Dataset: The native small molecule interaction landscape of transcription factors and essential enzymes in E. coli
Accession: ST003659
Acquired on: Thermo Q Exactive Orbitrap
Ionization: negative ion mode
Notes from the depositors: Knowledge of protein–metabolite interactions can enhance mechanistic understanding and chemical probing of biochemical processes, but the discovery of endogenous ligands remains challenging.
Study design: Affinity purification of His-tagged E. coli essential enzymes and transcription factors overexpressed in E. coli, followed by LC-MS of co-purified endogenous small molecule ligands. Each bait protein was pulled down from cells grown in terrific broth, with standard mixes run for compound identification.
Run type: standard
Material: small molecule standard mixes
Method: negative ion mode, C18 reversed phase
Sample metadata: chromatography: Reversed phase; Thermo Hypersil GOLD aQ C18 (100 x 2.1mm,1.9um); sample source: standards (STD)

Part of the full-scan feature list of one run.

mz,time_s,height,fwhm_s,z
385.077,51,1.7e4,4,-
166.058,51,1.7e4,12,-
344.996,51,1.6e4,16,-
200.936,51,1.6e4,116,-
308.858,51,1.5e4,14,-
291.015,51,1.5e4,15,-
235.024,51,1.4e4,9,-
238.838,51,1.4e4,11,-
305.030,51,1.3e4,20,-
356.920,51,1.3e4,31,-
212.937,52,3.7e4,40,-
186.914,52,2.5e4,117,-
294.981,52,2.4e4,34,-
302.054,52,2.2e4,11,-
267.075,52,2.1e4,9,-
246.090,52,2.1e4,10,-
237.895,52,2.1e4,26,-
228.899,52,1.4e4,41,-
387.036,52,1.4e4,13,-
358.841,53,9.9e4,60,-
298.874,53,5.4e4,37,-
173.957,53,5.4e4,153,-
357.008,53,4.6e4,13,-
282.897,53,2.8e4,22,-
379.028,53,2.6e4,14,-
286.906,53,2.3e4,32,-
203.034,53,2.1e4,33,-
431.008,53,1.6e4,9,-
359.041,53,1.6e4,11,-
394.826,53,1.3e4,13,-
352.848,53,1.2e4,15,-
160.039,53,1.2e4,35,-
409.056,53,1.2e4,5,-
362.834,53,1.2e4,8,-
197.008,53,1.1e4,32,-
218.903,53,1.1e4,29,-
228.915,54,9.2e4,143,-
236.979,54,3.8e4,16,-
246.881,54,1.9e4,37,-
230.948,54,1.8e4,116,-
283.040,54,1.6e4,11,-
309.955,54,1.2e4,14,-
333.839,54,1.2e4,8,-
218.963,54,9.1e3,19,-
181.036,55,9.4e4,5,-
302.883,55,6.3e4,60,-
190.918,55,5.4e4,60,-
165.018,55,3.9e4,51,-
247.024,55,2.3e4,51,-
240.897,55,1.7e4,13,-
276.999,55,1.1e4,15,-
185.081,55,9.9e3,27,-
207.011,56,4.5e4,16,-
192.910,56,3.0e4,29,-
210.059,56,2.8e4,30,-
254.049,56,2.4e4,29,-
229.914,56,1.3e4,22,-
205.050,56,1.2e4,12,-
259.061,56,1.1e4,34,-
382.844,56,1.1e4,12,-
210.904,57,6.8e4,197,-
309.029,57,5.4e4,9,-
240.870,57,2.0e4,29,-
242.872,57,2.0e4,41,-
156.894,57,1.5e4,33,-
331.017,57,1.4e4,9,-
355.002,57,1.3e4,8,-
359.012,57,1.3e4,7,-
212.900,57,1.1e4,40,-
364.833,57,9.0e3,21,-
239.871,57,8.1e3,7,-
195.905,58,1.0e5,29,1
406.902,58,9.5e4,35,-
238.907,58,7.1e4,82,-
232.924,58,4.3e4,56,-
162.892,58,3.4e4,34,-
234.920,58,2.8e4,59,-
224.927,58,2.7e4,89,-
160.892,58,2.2e4,37,-
253.039,58,2.2e4,9,-
329.924,58,1.9e4,25,-
353.829,58,1.7e4,19,-
358.830,58,1.7e4,19,-
244.985,58,1.6e4,17,-
234.872,58,1.6e4,22,-
237.871,58,1.4e4,28,-
376.855,58,1.2e4,14,-
199.133,58,1.2e4,30,-
342.940,58,1.1e4,22,-
159.938,58,8.9e3,30,-
300.859,58,8.2e3,6,-
176.894,60,1.1e5,31,-
177.902,60,4.8e4,31,-
288.894,60,3.1e4,47,-
159.892,60,2.0e4,26,-
384.820,60,1.6e4,24,-
390.813,60,1.4e4,15,-
247.899,60,1.3e4,23,-
168.931,60,1.2e4,46,-
200.911,60,1.1e4,21,-
296.912,60,1.0e4,8,-
290.866,60,9.4e3,14,-
288.087,60,8.5e3,9,-
280.863,60,7.6e3,9,-
196.902,61,2.4e4,30,-
172.885,61,1.9e4,34,-
228.927,61,1.8e4,43,-
408.828,61,1.7e4,17,-
238.870,61,1.6e4,29,-
158.892,61,1.2e4,19,-
214.926,62,4.9e4,50,-
316.890,62,4.4e4,51,-
272.883,62,3.4e4,26,-
348.861,62,2.5e4,31,-
172.969,62,1.8e4,42,-
408.898,62,1.4e4,31,-
164.894,62,1.4e4,38,-
161.893,62,1.1e4,28,-
178.902,62,8.9e3,17,-
246.854,62,7.5e3,8,-
260.932,63,2.3e4,53,-
177.894,63,1.7e4,27,-
290.890,63,1.1e4,25,-
395.814,63,8.5e3,8,-
407.902,64,2.0e4,38,-
339.040,64,1.0e4,11,-
170.944,64,8.1e3,22,-
184.902,64,7.7e3,17,-
300.907,64,7.3e3,8,-
250.947,65,5.9e4,36,-
232.937,65,4.6e4,42,-
310.914,65,2.0e4,42,-
236.870,65,1.1e4,14,-
254.889,65,1.1e4,7,-
422.799,65,9.3e3,12,-
196.955,65,8.5e3,20,-
221.932,65,6.9e3,7,-
330.921,66,5.3e4,36,1
284.917,66,1.2e4,32,-
264.963,66,1.0e4,33,-
270.882,66,9.6e3,10,-
454.833,66,8.9e3,13,-
211.904,66,6.7e3,8,-
200.965,67,2.2e4,49,-
154.959,67,1.4e4,39,-
210.949,67,7.6e3,10,-
308.858,68,6.3e3,7,-
254.940,69,7.3e3,9,-
230.911,71,2.6e4,94,-
282.909,71,1.5e4,27,-
330.870,71,1.1e4,12,-
186.953,71,9.8e3,30,-
266.951,71,6.2e3,4,-
334.870,71,6.1e3,7,-
344.884,71,5.8e3,9,-
156.942,72,6.7e4,35,-
256.890,72,6.1e4,30,-
218.925,72,2.4e4,61,-
204.931,72,2.1e4,25,-
176.928,72,1.7e4,34,-
182.954,72,1.6e4,56,-
324.878,72,1.2e4,7,-
289.000,72,7.9e3,13,-
323.029,72,7.6e3,4,-
332.906,72,7.4e3,13,-
334.974,72,7.3e3,7,-
244.944,72,6.7e3,7,-
264.899,73,3.5e4,31,-
292.894,73,3.3e4,82,-
371.538,73,1.9e4,32,-
234.933,73,1.5e4,30,-
196.935,73,1.5e4,10,-
240.945,73,1.2e4,27,-
270.888,73,8.3e3,11,-
296.883,74,4.2e4,18,-
190.930,74,3.8e4,31,-
162.967,74,3.5e4,40,-
312.880,74,3.0e4,41,-
284.885,74,2.4e4,32,-
256.922,74,2.3e4,66,-
222.914,74,2.1e4,18,-
194.939,74,1.7e4,67,-
286.083,74,1.1e4,31,-
306.875,74,1.0e4,28,-
266.932,74,9.1e3,11,-
256.903,74,8.4e3,13,-
230.923,74,8.1e3,16,-
225.942,74,6.6e3,8,-
184.937,75,1.3e4,32,-
265.003,75,1.1e4,21,-
170.958,75,9.4e3,12,-
277.020,75,8.2e3,8,-
188.953,76,1.9e4,28,-
489.103,76,8.9e3,9,-
220.908,77,9.8e3,7,-
399.804,77,8.4e3,21,-
300.907,77,8.0e3,17,-
216.949,78,1.3e4,30,-
398.834,79,1.8e4,102,-
400.829,79,8.6e3,18,-
